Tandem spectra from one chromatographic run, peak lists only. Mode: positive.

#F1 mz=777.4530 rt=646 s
(155.071 23)|(247.207 8)|(321.239 42)|(322.203 8)|(322.241 15)|(353.103 9)|(410.169 8)|(423.147 8)|(433.155 10)|(479.205 100)|(480.202 25)|(481.215 13)|(633.215 7)|(703.390 9)

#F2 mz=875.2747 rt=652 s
(481.097 10)|(483.102 12)|(748.100 10)|(748.140 10)|(761.137 9)|(763.147 100)|(764.149 40)|(765.154 36)|(766.154 14)|(817.211 16)|(819.209 77)|(820.208 61)|(821.211 16)|(875.265 12)

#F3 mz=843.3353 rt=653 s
(377.099 12)|(411.187 4)|(433.161 100)|(434.163 30)|(435.165 5)|(451.174 7)

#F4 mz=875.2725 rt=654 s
(411.056 9)|(427.037 7)|(429.067 9)|(732.154 7)|(763.145 100)|(764.141 32)|(765.135 16)|(766.155 9)|(767.128 11)|(817.223 7)|(818.223 8)|(819.210 54)|(820.207 40)|(821.219 17)

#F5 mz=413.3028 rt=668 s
(272.067 15)|(285.037 27)|(297.044 15)|(299.054 40)|(300.064 17)|(317.185 10)|(335.185 12)|(337.103 30)|(339.093 12)|(341.103 35)|(342.115 11)|(355.117 100)|(356.118 28)|(413.305 29)

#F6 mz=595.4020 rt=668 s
(140.068 4)|(180.097 4)|(283.131 6)|(301.201 8)|(315.190 5)|(317.178 100)|(318.181 20)|(319.175 10)|(321.179 4)|(323.193 4)|(335.188 62)|(336.194 11)|(344.175 4)|(470.287 4)

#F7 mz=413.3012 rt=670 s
(271.061 15)|(272.067 16)|(285.041 39)|(286.047 17)|(299.053 60)|(300.058 14)|(325.061 13)|(335.189 26)|(337.105 23)|(341.103 27)|(355.117 100)|(356.117 56)|(357.103 14)|(413.300 16)

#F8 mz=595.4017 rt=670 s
(180.101 6)|(227.101 8)|(283.139 9)|(285.141 7)|(301.148 20)|(317.178 100)|(317.232 12)|(318.178 17)|(319.154 11)|(320.151 7)|(335.189 62)|(336.194 13)|(337.196 13)|(353.201 6)

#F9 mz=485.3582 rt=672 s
(119.084 17)|(162.116 12)|(170.051 13)|(187.075 12)|(257.087 12)|(269.058 12)|(298.037 15)|(353.100 39)|(355.258 12)|(409.164 25)|(410.165 25)|(482.375 13)|(483.384 13)|(485.361 100)

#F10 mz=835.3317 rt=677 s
(355.116 59)|(365.120 29)|(367.117 99)|(411.186 38)|(425.157 55)|(705.226 28)|(721.226 78)|(722.224 76)|(745.263 79)|(746.263 44)|(761.254 27)|(763.279 28)|(777.287 44)|(835.323 100)

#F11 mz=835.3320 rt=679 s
(355.113 23)|(367.117 81)|(368.121 20)|(409.165 12)|(425.158 19)|(665.167 12)|(709.209 13)|(721.228 100)|(722.235 54)|(745.256 37)|(746.269 21)|(763.268 13)|(777.285 13)|(835.329 68)

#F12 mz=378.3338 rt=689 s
(109.035 19)|(136.039 28)|(162.975 16)|(255.080 17)|(269.048 17)|(269.112 16)|(305.077 30)|(308.058 19)|(311.195 16)|(313.201 20)|(323.088 100)|(324.096 18)|(325.104 23)|(378.337 49)

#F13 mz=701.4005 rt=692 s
(159.851 10)|(187.013 10)|(204.073 12)|(315.248 11)|(327.226 17)|(373.229 22)|(373.312 10)|(374.234 15)|(412.310 11)|(519.339 15)|(641.381 23)|(641.486 10)|(642.383 11)|(701.405 100)

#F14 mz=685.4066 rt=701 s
(117.091 10)|(136.085 9)|(139.043 10)|(177.106 10)|(267.072 10)|(275.063 9)|(339.230 10)|(351.260 13)|(386.257 10)|(537.359 43)|(538.365 13)|(683.385 28)|(683.718 10)|(685.407 100)

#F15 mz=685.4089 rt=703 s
(116.054 9)|(133.087 8)|(182.055 8)|(327.186 10)|(364.129 8)|(369.175 8)|(537.243 8)|(537.359 33)|(538.359 16)|(682.445 13)|(683.368 9)|(683.420 8)|(683.441 9)|(685.409 100)

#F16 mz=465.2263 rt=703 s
(153.126 11)|(165.085 12)|(165.108 17)|(197.133 11)|(255.204 13)|(269.044 11)|(297.041 45)|(298.043 16)|(335.090 17)|(353.102 100)|(354.111 19)|(355.183 11)|(381.052 10)|(409.165 66)

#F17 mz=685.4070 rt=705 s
(95.092 11)|(289.933 10)|(327.225 20)|(328.239 10)|(333.237 10)|(355.262 10)|(379.277 21)|(516.950 10)|(537.364 44)|(537.469 10)|(538.370 19)|(683.417 11)|(683.459 10)|(685.412 100)

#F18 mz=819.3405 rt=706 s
(337.192 11)|(339.287 15)|(355.114 25)|(380.278 13)|(409.163 100)|(410.170 38)|(411.167 17)|(463.324 15)|(465.093 13)|(481.084 19)|(483.095 10)|(499.105 16)|(747.213 14)|(819.334 22)

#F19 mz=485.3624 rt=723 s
(162.021 10)|(165.088 7)|(203.939 6)|(273.223 5)|(313.989 6)|(353.102 19)|(354.109 13)|(383.114 6)|(409.115 6)|(409.167 10)|(410.171 11)|(465.229 6)|(483.389 6)|(485.361 100)

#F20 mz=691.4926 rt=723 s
(131.122 12)|(146.089 10)|(208.107 10)|(215.175 10)|(220.866 10)|(229.082 10)|(310.378 10)|(347.052 11)|(397.847 10)|(437.188 12)|(485.254 10)|(532.948 10)|(688.033 11)|(691.496 100)

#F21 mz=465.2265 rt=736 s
(107.092 19)|(163.115 34)|(165.089 99)|(177.091 21)|(199.109 24)|(297.035 49)|(335.103 21)|(353.099 100)|(409.163 84)|(410.165 20)|(411.179 22)|(449.081 26)|(463.308 20)|(465.233 19)

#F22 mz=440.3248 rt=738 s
(62.892 5)|(97.087 5)|(132.992 6)|(139.116 5)|(158.035 33)|(175.006 6)|(193.021 6)|(199.070 6)|(305.282 12)|(327.225 6)|(351.188 5)|(355.119 6)|(366.183 5)|(440.326 100)

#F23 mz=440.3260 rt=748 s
(132.043 9)|(133.108 10)|(137.066 10)|(140.067 14)|(145.096 13)|(158.034 54)|(161.052 9)|(199.069 26)|(244.186 10)|(287.228 15)|(303.226 13)|(321.216 12)|(438.496 11)|(440.327 100)

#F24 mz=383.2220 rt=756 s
(100.080 21)|(133.001 23)|(135.121 24)|(172.991 43)|(185.006 21)|(186.980 25)|(187.006 35)|(201.018 25)|(205.018 28)|(215.036 28)|(321.315 31)|(338.343 50)|(381.299 25)|(383.225 100)

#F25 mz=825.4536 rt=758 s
(95.052 18)|(144.078 18)|(149.132 18)|(341.113 19)|(353.106 29)|(359.087 29)|(367.111 18)|(381.303 26)|(411.184 30)|(421.176 24)|(425.165 21)|(541.208 22)|(765.441 40)|(825.455 100)

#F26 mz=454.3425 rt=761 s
(109.062 8)|(151.077 8)|(172.051 21)|(174.978 7)|(181.088 7)|(197.069 7)|(211.089 7)|(213.086 9)|(214.098 9)|(281.143 7)|(305.287 14)|(341.042 7)|(367.367 9)|(454.342 100)

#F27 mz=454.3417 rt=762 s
(83.887 11)|(137.129 13)|(151.078 12)|(172.049 16)|(209.144 11)|(241.188 13)|(255.067 11)|(305.280 23)|(311.118 14)|(313.159 11)|(385.297 11)|(413.327 12)|(437.343 20)|(454.341 100)

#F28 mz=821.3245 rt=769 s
(297.047 42)|(311.043 14)|(353.101 100)|(354.109 25)|(355.116 90)|(356.123 23)|(367.120 30)|(395.153 13)|(409.170 17)|(411.185 79)|(412.179 26)|(413.170 18)|(425.184 15)|(638.605 13)

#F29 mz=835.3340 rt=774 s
(311.060 13)|(355.119 15)|(367.118 22)|(369.095 24)|(409.167 11)|(411.185 11)|(423.180 8)|(425.160 100)|(426.165 30)|(427.166 11)|(779.271 17)|(780.274 8)|(817.324 8)|(835.324 13)

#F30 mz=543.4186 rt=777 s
(147.117 9)|(149.079 9)|(184.078 9)|(184.890 16)|(252.869 9)|(273.230 10)|(333.199 9)|(337.221 9)|(349.192 10)|(382.158 9)|(383.309 11)|(428.251 10)|(457.835 9)|(543.419 100)

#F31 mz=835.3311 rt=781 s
(311.055 21)|(312.057 4)|(355.116 11)|(356.123 3)|(367.118 100)|(368.120 22)|(369.124 5)|(721.226 3)

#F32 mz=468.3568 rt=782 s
(167.045 11)|(185.099 12)|(186.067 22)|(226.036 13)|(230.930 11)|(299.054 13)|(305.082 12)|(305.281 22)|(306.285 12)|(332.036 11)|(354.318 14)|(365.826 11)|(367.036 12)|(468.356 100)

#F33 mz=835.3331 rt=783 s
(311.054 21)|(312.056 3)|(355.115 7)|(367.118 100)|(368.119 17)|(369.125 4)|(411.183 5)

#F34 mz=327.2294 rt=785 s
(98.985 8)|(124.090 9)|(125.089 8)|(186.217 8)|(196.169 8)|(201.164 8)|(210.877 8)|(212.994 8)|(228.900 8)|(240.880 8)|(245.883 11)|(255.135 8)|(325.213 22)|(327.229 100)

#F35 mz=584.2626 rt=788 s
(269.106 3)|(286.131 19)|(287.134 4)|(299.139 100)|(300.142 19)|(301.149 3)|(584.262 4)

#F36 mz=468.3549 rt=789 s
(176.010 19)|(176.985 20)|(186.064 31)|(188.031 15)|(201.004 15)|(305.278 24)|(306.289 28)|(353.108 25)|(361.202 16)|(410.167 16)|(429.157 22)|(465.371 22)|(466.376 21)|(468.355 100)

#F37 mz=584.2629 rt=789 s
(227.119 4)|(271.143 3)|(286.131 23)|(287.133 5)|(297.122 7)|(299.139 100)|(300.142 19)|(301.150 4)|(584.262 4)

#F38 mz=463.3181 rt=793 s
(126.136 17)|(159.000 19)|(175.004 18)|(188.999 20)|(297.040 52)|(341.194 42)|(351.088 19)|(353.104 37)|(377.219 21)|(405.126 17)|(407.179 17)|(409.163 26)|(461.310 18)|(463.319 100)

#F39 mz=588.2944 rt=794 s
(273.122 5)|(288.147 25)|(289.151 7)|(299.138 19)|(300.144 5)|(301.155 100)|(302.158 18)|(588.298 3)

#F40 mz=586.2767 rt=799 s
(273.121 5)|(273.160 3)|(286.129 4)|(288.147 26)|(299.138 27)|(300.142 6)|(301.155 100)|(302.157 16)

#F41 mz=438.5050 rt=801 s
(115.029 11)|(170.997 13)|(174.990 15)|(191.011 21)|(242.290 12)|(254.084 11)|(267.140 11)|(271.014 10)|(305.235 12)|(326.331 12)|(331.183 11)|(349.196 12)|(365.115 11)|(438.503 100)

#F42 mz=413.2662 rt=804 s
(171.001 11)|(173.139 15)|(189.018 22)|(285.041 11)|(297.077 10)|(299.055 29)|(301.139 90)|(302.153 20)|(339.077 14)|(341.098 16)|(355.114 20)|(357.092 26)|(411.299 11)|(413.268 100)

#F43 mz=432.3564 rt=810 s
(131.088 16)|(151.076 25)|(164.084 36)|(165.090 30)|(175.115 20)|(177.089 19)|(189.092 32)|(191.106 100)|(192.103 23)|(203.113 17)|(257.202 15)|(341.104 17)|(416.154 18)|(429.260 15)

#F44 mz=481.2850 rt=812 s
(63.031 13)|(153.015 17)|(158.024 12)|(175.041 13)|(199.026 14)|(261.055 13)|(311.057 13)|(333.175 12)|(343.190 16)|(343.220 13)|(353.115 17)|(409.156 32)|(479.432 13)|(481.284 100)

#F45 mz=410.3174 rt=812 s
(109.103 24)|(123.080 16)|(151.073 100)|(152.076 26)|(165.088 20)|(177.101 20)|(189.087 41)|(191.104 29)|(192.109 20)|(205.121 18)|(257.046 18)|(299.056 47)|(301.138 19)|(355.120 53)

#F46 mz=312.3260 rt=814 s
(135.113 13)|(139.051 13)|(142.945 10)|(144.150 10)|(185.131 9)|(211.066 10)|(218.004 11)|(227.146 10)|(240.149 10)|(243.798 9)|(256.077 9)|(297.132 11)|(310.304 12)|(312.325 100)

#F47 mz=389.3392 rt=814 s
(107.087 12)|(119.087 13)|(121.030 13)|(131.002 12)|(145.102 15)|(147.033 14)|(149.021 100)|(150.026 15)|(167.036 13)|(193.127 12)|(261.042 13)|(329.105 15)|(329.289 12)|(374.100 13)

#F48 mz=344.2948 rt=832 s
(137.098 14)|(143.088 15)|(151.073 14)|(191.979 13)|(195.907 13)|(203.182 15)|(214.986 13)|(218.932 15)|(234.153 13)|(251.890 17)|(284.167 15)|(297.907 14)|(328.263 20)|(344.298 100)

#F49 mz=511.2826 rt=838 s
(96.088 11)|(107.083 9)|(118.963 11)|(135.125 12)|(142.939 100)|(144.932 10)|(170.997 10)|(181.948 10)|(201.173 10)|(219.890 11)|(260.150 9)|(289.788 13)|(373.232 12)|(397.060 10)

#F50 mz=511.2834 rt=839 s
(142.939 100)|(146.990 14)|(237.244 14)|(245.222 14)|(247.124 14)|(255.096 15)|(299.109 14)|(301.127 17)|(363.776 15)|(393.058 19)|(409.167 22)|(453.778 17)|(508.319 16)|(509.595 15)

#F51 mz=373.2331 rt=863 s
(149.065 42)|(157.097 42)|(174.992 44)|(178.117 50)|(184.989 48)|(189.001 43)|(213.128 62)|(230.099 46)|(231.031 53)|(327.204 87)|(329.229 44)|(331.137 45)|(355.069 48)|(371.193 100)

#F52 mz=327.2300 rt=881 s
(186.218 17)|(192.877 19)|(202.875 12)|(210.881 19)|(215.888 20)|(221.867 13)|(230.862 13)|(233.903 11)|(235.906 13)|(243.882 11)|(251.913 13)|(256.880 12)|(325.212 13)|(327.230 100)

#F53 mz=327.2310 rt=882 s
(115.978 11)|(149.022 12)|(177.031 8)|(202.868 12)|(215.886 14)|(217.880 8)|(220.864 10)|(230.871 10)|(233.903 14)|(235.893 24)|(243.881 10)|(261.896 19)|(325.217 15)|(327.232 100)

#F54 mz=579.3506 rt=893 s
(164.921 16)|(223.017 12)|(285.112 13)|(304.193 11)|(328.228 11)|(354.085 13)|(371.301 12)|(444.258 11)|(452.376 15)|(536.087 11)|(576.512 11)|(577.310 11)|(577.480 13)|(579.357 100)

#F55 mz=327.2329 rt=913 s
(117.960 23)|(118.969 15)|(158.887 13)|(187.232 20)|(192.878 21)|(210.884 14)|(215.890 19)|(220.876 21)|(233.902 19)|(239.886 15)|(243.889 16)|(298.239 14)|(325.212 14)|(327.231 100)

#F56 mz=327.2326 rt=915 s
(115.966 22)|(192.874 14)|(194.870 9)|(202.882 11)|(210.890 22)|(217.892 15)|(222.869 13)|(228.898 12)|(233.903 24)|(235.894 10)|(243.886 12)|(253.141 9)|(325.213 11)|(327.234 100)

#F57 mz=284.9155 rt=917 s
(123.122 26)|(185.881 24)|(192.873 67)|(194.868 35)|(202.870 22)|(210.885 100)|(212.882 23)|(213.901 25)|(215.888 37)|(220.872 71)|(228.897 90)|(233.904 58)|(238.878 44)|(243.889 30)

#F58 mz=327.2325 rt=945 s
(115.966 21)|(192.876 11)|(210.884 11)|(212.903 9)|(215.893 23)|(217.895 13)|(230.883 16)|(232.902 9)|(233.904 19)|(235.900 19)|(238.882 10)|(240.878 11)|(261.896 12)|(327.234 100)

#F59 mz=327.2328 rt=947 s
(115.966 12)|(192.874 14)|(202.864 14)|(215.891 33)|(220.871 16)|(222.863 14)|(228.899 24)|(230.874 29)|(233.905 32)|(238.881 19)|(243.884 20)|(261.893 19)|(263.900 13)|(327.233 100)

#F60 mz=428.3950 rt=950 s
(112.993 9)|(119.956 9)|(157.099 9)|(162.998 9)|(172.988 9)|(191.006 9)|(191.033 9)|(225.043 11)|(271.120 10)|(272.197 10)|(293.212 14)|(405.295 9)|(413.371 11)|(428.398 100)

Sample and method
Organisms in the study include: Homo sapiens, Rattus norvegicus
Instrument: maXis
Preparation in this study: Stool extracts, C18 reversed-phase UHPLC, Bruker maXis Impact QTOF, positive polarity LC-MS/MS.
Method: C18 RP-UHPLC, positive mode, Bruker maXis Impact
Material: stool
Title: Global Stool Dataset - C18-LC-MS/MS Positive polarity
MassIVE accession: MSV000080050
